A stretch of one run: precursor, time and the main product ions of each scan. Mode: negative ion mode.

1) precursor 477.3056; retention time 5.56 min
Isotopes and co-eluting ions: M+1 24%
96.959, 9999; 477.304, 6816; 218.137, 765; 367.045, 755
64.056, 724

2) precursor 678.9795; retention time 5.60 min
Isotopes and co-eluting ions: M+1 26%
166.992, 9999; 628.560, 2685; 211.045, 2527; 64.913, 2425
334.320, 2358; 312.354, 2285; 401.820, 2274

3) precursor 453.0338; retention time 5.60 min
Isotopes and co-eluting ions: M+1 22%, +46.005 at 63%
453.036, 9999; 213.015, 4653; 143.011, 2827; 296.250, 719
440.846, 702; 256.824, 669; 74.895, 653

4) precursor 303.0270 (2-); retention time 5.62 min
257.022, 9999; 216.545, 5302; 282.981, 3703; 216.989, 2496
60.742, 2389; 262.992, 2203; 60.745, 1560; 79.956, 1415
180.747, 1411; 279.485, 1272; 66.176, 1217; 50.463, 967

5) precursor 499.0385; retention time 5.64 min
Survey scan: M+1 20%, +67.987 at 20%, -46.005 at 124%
453.035, 9999; 60.989, 3274; 302.240, 2468; 487.573, 1730
267.938, 1615; 153.104, 1590; 95.886, 1564

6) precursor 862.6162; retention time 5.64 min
213.014, 9999; 60.987, 9643; 143.392, 5385

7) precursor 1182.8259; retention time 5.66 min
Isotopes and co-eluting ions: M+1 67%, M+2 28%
706.197, 9999; 211.084, 9813; 450.276, 9159; 599.915, 8886
419.914, 8256; 225.234, 7616

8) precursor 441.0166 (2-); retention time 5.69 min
441.017, 9999; 215.695, 1925; 215.720, 970; 60.813, 944
96.959, 807; 71.604, 480; 138.247, 457; 273.434, 452
84.957, 451; 106.638, 450; 64.187, 450; 303.837, 449
102.062, 430

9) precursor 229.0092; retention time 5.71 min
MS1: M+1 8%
229.009, 9999

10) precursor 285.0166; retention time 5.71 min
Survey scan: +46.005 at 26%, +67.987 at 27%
257.022, 9999; 264.991, 2335; 244.984, 2119; 216.989, 1122
54.941, 704; 141.958, 650

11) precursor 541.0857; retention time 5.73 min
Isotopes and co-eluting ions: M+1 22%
497.095, 9999; 213.014, 7416; 215.130, 4338; 215.102, 2536
60.903, 1739; 218.905, 1059; 317.322, 1004; 158.874, 996
80.875, 964; 249.845, 898; 195.025, 878; 225.937, 783

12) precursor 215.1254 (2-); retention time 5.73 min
194.987, 9999; 125.872, 6565; 186.897, 5957; 122.893, 5911
166.991, 5447; 218.974, 4653; 157.863, 3205; 116.995, 2723
215.128, 2685; 195.005, 2495; 60.638, 2408; 128.995, 1971
202.015, 1795; 97.110, 1690; 150.249, 1673; 56.261, 1648
142.785, 1565; 67.111, 1505

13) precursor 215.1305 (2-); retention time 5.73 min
194.987, 9999; 122.893, 5914; 125.872, 5899; 186.897, 5804
218.961, 4759; 166.992, 4097; 195.006, 3028; 116.994, 2192
157.862, 2148; 128.995, 2136; 120.892, 2020; 112.985, 1983
215.128, 1713; 60.635, 1664; 205.363, 1551; 50.073, 1432
52.765, 1408; 163.156, 1349

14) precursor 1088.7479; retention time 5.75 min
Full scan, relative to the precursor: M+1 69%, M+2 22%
197.130, 9999; 302.235, 5400; 155.082, 5024; 186.125, 4934
143.118, 4201; 284.929, 3259; 547.490, 3137; 158.974, 3105
75.933, 3083; 169.098, 2990; 131.908, 2939

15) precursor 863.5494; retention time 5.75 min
213.014, 9999; 60.986, 9993; 302.186, 8379; 71.908, 4717
96.053, 3750; 372.898, 3722; 93.920, 3445

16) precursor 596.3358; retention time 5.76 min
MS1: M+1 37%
218.877, 9999; 311.290, 5322; 596.337, 4692; 407.167, 4287
151.190, 3642

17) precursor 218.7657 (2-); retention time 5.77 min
198.982, 9999; 198.999, 8546; 178.992, 6004; 170.987, 5328
60.988, 5154; 132.990, 3194; 181.632, 3018; 154.991, 2778
199.017, 2728; 87.579, 2624; 104.069, 2472; 87.321, 2408
53.822, 2342; 182.977, 2341; 75.599, 2241; 125.562, 2227
51.541, 2186; 87.237, 2178

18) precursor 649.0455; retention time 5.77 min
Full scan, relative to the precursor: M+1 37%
649.049, 9999; 302.193, 3376; 60.985, 2966; 435.024, 2108
177.897, 1518; 192.065, 1385

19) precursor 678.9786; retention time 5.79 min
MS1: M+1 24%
166.992, 9999; 215.631, 9823; 60.826, 2158; 115.341, 1775
53.886, 1767; 158.576, 1625; 137.882, 1487; 149.727, 1478
105.688, 1434; 80.091, 1369; 161.429, 1361

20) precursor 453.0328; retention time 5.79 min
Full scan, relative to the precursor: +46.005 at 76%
453.034, 9999; 213.014, 4096; 143.010, 1108; 238.785, 826
364.116, 669; 276.793, 645; 306.786, 645

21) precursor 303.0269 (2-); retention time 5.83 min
257.022, 9999; 282.981, 3896; 216.989, 2734; 217.169, 2671
262.993, 2423; 217.194, 2055; 53.611, 1151; 254.986, 1108
88.688, 1105; 60.704, 1079; 125.355, 1052; 184.004, 1005
107.855, 934

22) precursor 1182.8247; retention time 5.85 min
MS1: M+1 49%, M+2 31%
1182.816, 9999; 155.083, 5190; 249.158, 4394; 858.132, 4126
732.063, 4077; 987.699, 3896; 646.349, 3779; 313.300, 3752
145.067, 3344; 549.833, 3239; 125.128, 3152; 110.067, 3054

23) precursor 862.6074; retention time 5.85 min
302.233, 9999; 671.703, 9628; 213.013, 9355; 190.123, 8638
62.949, 8526; 244.193, 8043; 651.810, 7736; 402.183, 7629
449.241, 7414

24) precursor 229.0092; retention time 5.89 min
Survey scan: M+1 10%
229.009, 9999

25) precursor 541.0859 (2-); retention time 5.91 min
497.094, 9999; 213.014, 7363; 60.990, 2088; 353.681, 1147
82.616, 1133; 277.572, 1101; 60.816, 1036; 50.705, 915
61.198, 898; 50.702, 892

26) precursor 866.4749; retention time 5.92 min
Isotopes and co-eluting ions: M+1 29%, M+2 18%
60.990, 9999; 302.191, 9628; 60.987, 8651; 528.656, 7319
297.746, 6640; 239.928, 6464; 79.871, 5380

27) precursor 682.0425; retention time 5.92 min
453.037, 9999; 213.014, 5898; 276.938, 4343; 70.966, 4121

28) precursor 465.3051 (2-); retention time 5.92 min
465.305, 9999; 215.533, 4323; 96.959, 3852; 60.834, 1262
302.232, 1160; 68.647, 624; 242.408, 599; 109.954, 566
59.326, 562

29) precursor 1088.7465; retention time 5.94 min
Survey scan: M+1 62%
214.927, 9999; 197.129, 3401; 155.082, 2834; 143.118, 1960
827.511, 1258; 186.124, 1220; 650.048, 1067; 99.014, 1036
140.888, 1002

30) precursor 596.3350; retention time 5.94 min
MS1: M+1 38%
596.334, 9999; 407.170, 6908; 221.154, 6113; 187.023, 5307
362.173, 3134; 220.147, 2810; 311.297, 2683; 60.989, 2402
276.161, 1254; 155.033, 1125; 313.187, 1113; 358.178, 992
188.980, 966; 211.856, 922

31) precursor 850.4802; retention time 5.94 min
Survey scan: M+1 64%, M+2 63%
218.867, 9999; 218.887, 8588; 835.542, 5302; 132.075, 4502

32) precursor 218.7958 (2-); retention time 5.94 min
215.328, 9999; 178.992, 7413; 198.981, 7343; 199.000, 5531
170.987, 4256; 60.866, 3373; 215.354, 3302; 132.990, 2642
190.991, 2486; 154.993, 1893; 89.023, 1812; 70.776, 1498
56.330, 1487; 134.744, 1457; 187.591, 1431; 120.712, 1312

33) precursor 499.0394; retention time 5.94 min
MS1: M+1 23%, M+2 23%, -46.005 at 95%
453.037, 9999; 97.084, 1927; 395.994, 1896; 209.201, 1750
140.083, 1699

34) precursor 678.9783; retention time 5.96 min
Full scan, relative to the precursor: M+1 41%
166.992, 9999; 216.927, 6879; 521.434, 2317; 412.019, 2193
172.887, 2187; 91.951, 1849

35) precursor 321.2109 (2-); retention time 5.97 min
321.210, 9999; 96.959, 4636; 216.077, 1350; 146.960, 948
174.956, 770; 254.987, 680; 300.991, 531; 60.780, 342
252.987, 303; 260.997, 303; 302.192, 291; 97.712, 235
167.382, 231; 65.829, 225; 74.076, 220; 171.136, 220
57.413, 219; 52.637, 213

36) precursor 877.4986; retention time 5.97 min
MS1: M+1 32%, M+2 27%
61.987, 9999; 302.196, 4848; 518.729, 3796; 381.316, 3442
184.000, 3327; 455.554, 3235; 128.987, 3103

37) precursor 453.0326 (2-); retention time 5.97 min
453.033, 9999; 213.014, 4091; 215.605, 2702; 143.011, 2009
215.632, 1526; 60.824, 1333; 302.230, 1299; 324.289, 732
84.702, 716; 61.368, 673; 173.056, 646; 149.862, 629
433.010, 628; 133.485, 620; 146.505, 589; 52.899, 576

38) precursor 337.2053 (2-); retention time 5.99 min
337.206, 9999; 96.959, 2986; 215.714, 1514; 316.981, 1384
146.938, 715; 60.817, 485; 102.948, 453; 266.987, 341
79.956, 299; 67.048, 267; 215.694, 255; 177.151, 243
58.741, 237; 165.903, 236; 62.063, 231; 187.673, 231
115.357, 229; 119.165, 224

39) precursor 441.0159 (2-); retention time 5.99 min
441.017, 9999; 96.959, 1996; 217.085, 1416; 217.061, 1167
60.711, 979; 452.835, 635; 318.825, 627; 259.341, 619
84.724, 597; 79.376, 590; 158.952, 586; 148.347, 576
226.636, 565; 325.033, 536; 70.762, 529; 79.744, 493

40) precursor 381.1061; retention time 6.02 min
381.105, 9999; 216.229, 7030; 126.880, 6511; 340.985, 4020
96.959, 3653; 302.228, 1549; 74.913, 1227; 281.848, 1225
58.895, 1157; 266.840, 1135; 62.093, 1119

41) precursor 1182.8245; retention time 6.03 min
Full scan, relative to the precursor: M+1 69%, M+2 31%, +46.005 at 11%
197.129, 9999; 1154.629, 9564; 1142.386, 8749; 460.918, 8368
104.012, 8246; 969.816, 7939; 107.898, 7685

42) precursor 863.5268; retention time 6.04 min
213.014, 9999; 302.190, 9544; 60.986, 6362; 197.143, 4424
85.047, 4061; 74.032, 3981; 126.136, 3858; 567.804, 3855
243.826, 3717; 650.335, 3633; 102.908, 3458

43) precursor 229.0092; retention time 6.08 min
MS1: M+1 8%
229.009, 9999

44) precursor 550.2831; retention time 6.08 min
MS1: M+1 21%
96.959, 9999; 465.305, 9745; 215.071, 6103; 215.097, 3625
60.911, 2527; 550.285, 2178; 302.232, 1378; 61.987, 1202
76.877, 1092

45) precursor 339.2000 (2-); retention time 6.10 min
339.200, 9999; 183.011, 861; 216.705, 585; 318.982, 566
290.986, 433; 146.937, 341; 278.985, 327; 60.731, 283
163.397, 230; 298.993, 227; 296.124, 211; 149.223, 190
133.392, 185; 197.173, 182; 56.730, 181; 205.679, 175
120.878, 173; 58.061, 159

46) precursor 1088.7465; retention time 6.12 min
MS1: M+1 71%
1088.745, 9999; 893.620, 4421; 217.186, 4323; 197.128, 3857
143.118, 3051; 155.082, 2949; 256.202, 2326; 822.578, 2103
680.508, 1985; 884.297, 1681; 508.350, 1665; 774.311, 1484
518.650, 1479; 863.561, 1330; 462.151, 1246

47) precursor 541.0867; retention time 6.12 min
497.096, 9999; 213.015, 8022; 215.118, 7870; 60.904, 1688
305.714, 1035

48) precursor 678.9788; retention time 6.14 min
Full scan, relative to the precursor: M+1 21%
166.992, 9999; 60.985, 4082; 302.189, 2995; 423.707, 2060
122.969, 1860; 236.078, 1803; 57.032, 1699

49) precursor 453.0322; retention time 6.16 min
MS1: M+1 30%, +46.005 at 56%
453.034, 9999; 213.014, 4919; 143.010, 2846; 239.011, 1115
58.997, 652

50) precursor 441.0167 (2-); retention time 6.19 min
441.017, 9999; 215.349, 2259; 215.323, 1276; 60.866, 1233
96.959, 1074; 123.701, 580; 97.697, 572; 55.624, 548
120.489, 545

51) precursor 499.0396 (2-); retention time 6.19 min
453.033, 9999; 215.322, 9647; 60.864, 3108; 226.992, 1474
340.535, 1473; 79.684, 1345; 90.593, 1318; 210.794, 1313
98.647, 1307; 70.099, 1256; 57.939, 1200; 109.863, 1181

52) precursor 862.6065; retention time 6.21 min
60.988, 9999; 213.014, 7225; 734.520, 6514; 333.946, 5972
134.846, 5465; 222.926, 5429

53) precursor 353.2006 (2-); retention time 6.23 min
353.201, 9999; 96.959, 3303; 60.989, 1019; 266.987, 698
216.744, 588; 74.881, 522; 264.580, 516; 84.447, 500
119.574, 497; 97.857, 466; 72.830, 450; 215.199, 447
239.884, 439; 69.546, 438

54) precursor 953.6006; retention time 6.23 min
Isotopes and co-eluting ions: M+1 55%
96.959, 9999; 465.306, 8881; 641.585, 4772; 212.919, 4760
480.339, 4672; 246.925, 4333; 159.883, 4101; 150.940, 3947

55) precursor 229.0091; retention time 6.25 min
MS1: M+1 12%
229.009, 9999; 215.172, 53

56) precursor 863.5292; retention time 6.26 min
213.014, 9999; 105.099, 4055; 242.213, 4040; 355.053, 3919

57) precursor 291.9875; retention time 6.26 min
291.987, 9999; 228.025, 9472; 181.026, 263; 61.984, 259
184.136, 257; 104.109, 257

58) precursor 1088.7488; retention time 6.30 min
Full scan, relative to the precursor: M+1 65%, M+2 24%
215.116, 9999; 197.130, 9130; 215.142, 6738; 155.083, 4338
143.118, 4191; 893.594, 2829; 933.245, 2771; 186.125, 2678
302.191, 2629; 539.498, 2485; 730.612, 2413; 101.071, 2398
413.436, 2235; 494.548, 2234; 82.015, 2098

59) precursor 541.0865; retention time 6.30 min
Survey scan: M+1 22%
497.096, 9999; 213.014, 9008; 217.188, 3730; 195.024, 1207
68.042, 1122; 252.057, 1116; 188.787, 1081; 518.481, 1003
103.982, 856

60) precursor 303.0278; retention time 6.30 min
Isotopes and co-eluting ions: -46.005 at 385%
257.021, 9999; 217.188, 5292; 282.981, 4296; 216.989, 2607
79.956, 1327; 232.275, 1310; 262.994, 1293; 141.842, 1254

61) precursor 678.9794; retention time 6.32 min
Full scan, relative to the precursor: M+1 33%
166.992, 9999; 60.987, 2820; 678.981, 2558; 230.005, 1780
213.923, 1594; 224.095, 1554; 97.947, 1474

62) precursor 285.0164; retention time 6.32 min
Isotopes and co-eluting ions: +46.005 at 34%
257.021, 9999; 264.988, 3237; 244.984, 1778; 216.988, 1153
275.805, 713; 159.181, 648

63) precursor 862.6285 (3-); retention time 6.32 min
302.245, 9999; 435.022, 7576

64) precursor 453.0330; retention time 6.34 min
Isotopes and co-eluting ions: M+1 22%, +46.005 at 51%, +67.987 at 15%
453.035, 9999; 213.015, 5180; 143.010, 2071; 253.886, 826
65.997, 508

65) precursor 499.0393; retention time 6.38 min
215.141, 9999; 453.033, 7529; 60.903, 1872; 224.923, 1701
67.021, 1671; 474.168, 1459

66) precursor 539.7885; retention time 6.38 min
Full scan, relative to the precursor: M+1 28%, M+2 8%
496.097, 9999; 180.899, 4235; 409.923, 4228; 122.052, 4213
144.822, 4116; 75.108, 4021

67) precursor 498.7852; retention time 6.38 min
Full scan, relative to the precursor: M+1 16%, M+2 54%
215.153, 9999; 453.035, 5429; 60.900, 2854; 70.023, 1230
114.030, 1180

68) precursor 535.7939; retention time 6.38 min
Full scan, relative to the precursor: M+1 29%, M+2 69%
215.138, 9999; 60.900, 2333; 215.164, 2298; 169.147, 1533
270.012, 1456; 328.696, 1451; 299.276, 1340; 68.021, 1319
68.026, 1193

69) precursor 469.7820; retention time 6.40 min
414.356, 9999; 369.680, 9205; 78.082, 8924; 196.040, 8130
122.090, 7984

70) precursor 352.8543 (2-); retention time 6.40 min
96.959, 9999; 60.989, 4365; 302.234, 3383; 292.985, 2432
332.991, 2295; 146.939, 2134; 155.205, 1846; 60.567, 1826

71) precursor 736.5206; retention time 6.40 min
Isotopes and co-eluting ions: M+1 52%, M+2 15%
736.522, 9999; 302.191, 4370; 60.993, 3405; 705.666, 1914
73.908, 1564; 559.556, 1532; 58.078, 1318

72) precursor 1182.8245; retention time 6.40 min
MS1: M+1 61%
980.925, 9999; 918.298, 8207; 723.422, 8153; 630.312, 7968
313.264, 6747

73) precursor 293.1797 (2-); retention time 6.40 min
293.179, 9999; 96.959, 5458; 217.339, 341; 229.028, 267
252.990, 247; 92.994, 226; 242.986, 217; 193.160, 188
272.994, 164

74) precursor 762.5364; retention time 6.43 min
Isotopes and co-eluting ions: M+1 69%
762.540, 9999; 239.731, 5273; 75.066, 5063; 221.248, 4606
109.877, 4387

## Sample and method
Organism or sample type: Mus musculus
Acquired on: Thermo Q Exactive HF-X Orbitrap
Genotype: wild type
Material: liver
Extract: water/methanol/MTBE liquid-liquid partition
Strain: C57BL/6J
Method: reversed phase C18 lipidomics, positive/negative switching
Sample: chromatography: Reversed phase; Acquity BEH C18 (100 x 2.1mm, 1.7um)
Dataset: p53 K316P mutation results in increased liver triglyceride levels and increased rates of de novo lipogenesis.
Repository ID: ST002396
